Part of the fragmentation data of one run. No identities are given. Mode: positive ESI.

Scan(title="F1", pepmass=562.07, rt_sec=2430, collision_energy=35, masses=np.array([283.48, 389.46, 533.89, 544.19]), heights=np.array([100, 67, 16, 58]))

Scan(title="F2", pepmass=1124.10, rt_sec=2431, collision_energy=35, masses=np.array([527.05, 671.82]), heights=np.array([100, 90]))

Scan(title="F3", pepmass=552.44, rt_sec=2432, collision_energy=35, masses=np.array([241.99, 314.08, 489.06, 534.62]), heights=np.array([13, 16, 42, 100]))

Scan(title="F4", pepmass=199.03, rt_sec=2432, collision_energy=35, masses=np.array([69.22, 78.79, 81.07, 82.17, 82.94, 85.99, 111.05, 123.25, 124.97, 127.94, 135.04, 157.92, 180.42, 181.18]), heights=np.array([25, 11, 21, 9, 34, 19, 38, 8, 41, 19, 8, 100, 44, 43]))

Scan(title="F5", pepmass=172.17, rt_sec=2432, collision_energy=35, masses=np.array([101.03, 127.12, 129.85, 130.86, 154.10]), heights=np.array([11, 21, 11, 96, 100]))

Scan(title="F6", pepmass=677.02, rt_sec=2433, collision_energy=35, masses=np.array([247.58, 515.29, 615.32, 640.76, 655.73, 665.58]), heights=np.array([6, 22, 17, 6, 100, 39]))

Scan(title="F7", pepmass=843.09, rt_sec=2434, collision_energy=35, masses=np.array([842.85]), heights=np.array([100]))

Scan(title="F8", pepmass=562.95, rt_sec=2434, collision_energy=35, masses=np.array([323.48, 358.62, 399.36, 401.13, 441.10, 516.78, 518.94, 519.67, 521.68, 539.60, 545.95, 546.95, 547.92, 549.46]), heights=np.array([31, 28, 17, 31, 15, 16, 12, 16, 19, 30, 42, 19, 31, 100]))

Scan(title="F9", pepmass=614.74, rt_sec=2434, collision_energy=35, masses=np.array([283.32, 341.30, 396.89, 402.20, 429.41, 536.89, 538.60, 552.84, 563.76, 569.81, 578.81, 595.05, 596.96, 597.84]), heights=np.array([40, 24, 75, 52, 60, 57, 26, 41, 70, 57, 46, 37, 100, 41]))

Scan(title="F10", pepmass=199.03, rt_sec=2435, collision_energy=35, masses=np.array([69.99, 80.81, 82.88, 85.94, 97.09, 109.04, 110.87, 112.09, 116.86, 121.04, 127.78, 157.96, 162.80, 181.18]), heights=np.array([19, 23, 11, 15, 18, 13, 10, 14, 11, 19, 11, 100, 10, 35]))

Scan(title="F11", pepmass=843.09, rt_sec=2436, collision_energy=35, masses=np.array([797.00]), heights=np.array([100]))

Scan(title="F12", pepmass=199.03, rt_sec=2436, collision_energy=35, masses=np.array([69.04, 80.96, 86.14, 87.14, 107.08, 109.20, 128.74, 139.08, 142.31, 157.79, 162.83, 180.89]), heights=np.array([9, 35, 48, 34, 35, 10, 53, 33, 11, 99, 14, 100]))

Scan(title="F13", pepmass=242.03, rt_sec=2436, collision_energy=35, masses=np.array([117.06, 139.04, 170.86, 180.90, 184.39, 200.83, 201.47, 213.06, 214.29, 224.17, 224.79]), heights=np.array([10, 4, 4, 2, 6, 100, 4, 2, 14, 17, 9]))

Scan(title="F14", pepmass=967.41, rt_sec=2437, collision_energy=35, masses=np.array([520.56, 591.88, 890.70, 926.34, 930.51]), heights=np.array([100, 11, 15, 15, 67]))

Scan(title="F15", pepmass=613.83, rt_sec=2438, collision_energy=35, masses=np.array([310.94, 578.59, 596.51]), heights=np.array([64, 100, 84]))

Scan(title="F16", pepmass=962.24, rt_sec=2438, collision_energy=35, masses=np.array([491.87, 943.95]), heights=np.array([39, 100]))

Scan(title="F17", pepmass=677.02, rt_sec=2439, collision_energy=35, masses=np.array([284.16, 659.13]), heights=np.array([66, 100]))

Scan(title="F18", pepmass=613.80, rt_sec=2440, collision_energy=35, masses=np.array([260.22, 348.85, 358.16, 395.18, 515.25, 517.07, 590.75, 595.00, 596.28, 613.46]), heights=np.array([51, 19, 63, 29, 81, 41, 51, 65, 100, 58]))

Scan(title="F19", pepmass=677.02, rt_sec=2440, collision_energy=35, masses=np.array([640.90, 664.32]), heights=np.array([44, 100]))

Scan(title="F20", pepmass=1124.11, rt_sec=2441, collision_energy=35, masses=np.array([959.29]), heights=np.array([100]))

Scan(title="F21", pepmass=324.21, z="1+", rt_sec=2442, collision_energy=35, masses=np.array([212.15, 268.13]), heights=np.array([3, 100]))

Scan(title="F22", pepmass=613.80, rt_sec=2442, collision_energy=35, masses=np.array([398.97, 479.41, 484.34, 516.12, 558.43, 576.24, 577.99, 613.79]), heights=np.array([36, 13, 39, 100, 20, 19, 19, 41]))

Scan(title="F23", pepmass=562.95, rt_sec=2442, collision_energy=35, masses=np.array([144.06, 502.57, 516.61, 533.02]), heights=np.array([100, 34, 13, 63]))

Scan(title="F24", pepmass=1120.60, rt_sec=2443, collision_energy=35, masses=np.array([1014.36]), heights=np.array([100]))

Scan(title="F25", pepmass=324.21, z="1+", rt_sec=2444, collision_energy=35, masses=np.array([212.17, 268.14]), heights=np.array([2, 100]))

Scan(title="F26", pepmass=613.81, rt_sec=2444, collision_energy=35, masses=np.array([328.31, 595.36, 596.07]), heights=np.array([56, 100, 23]))

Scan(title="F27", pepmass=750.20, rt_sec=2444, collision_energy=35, masses=np.array([375.99, 701.99, 723.57, 731.55]), heights=np.array([41, 34, 100, 33]))

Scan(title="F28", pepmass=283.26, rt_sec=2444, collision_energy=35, masses=np.array([88.92, 132.99, 135.00, 149.11, 163.13, 173.19, 177.01, 194.98, 220.79, 237.03, 239.14, 241.27, 247.38, 265.22]), heights=np.array([5, 16, 5, 6, 8, 5, 21, 5, 5, 12, 12, 13, 29, 100]))

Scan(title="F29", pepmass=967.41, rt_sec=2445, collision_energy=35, masses=np.array([947.81]), heights=np.array([100]))

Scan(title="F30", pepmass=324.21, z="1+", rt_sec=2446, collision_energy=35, masses=np.array([268.16]), heights=np.array([100]))

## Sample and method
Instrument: LTQ-FT (Thermo Fisher Scientific)
Sample: a blank or control run
Study: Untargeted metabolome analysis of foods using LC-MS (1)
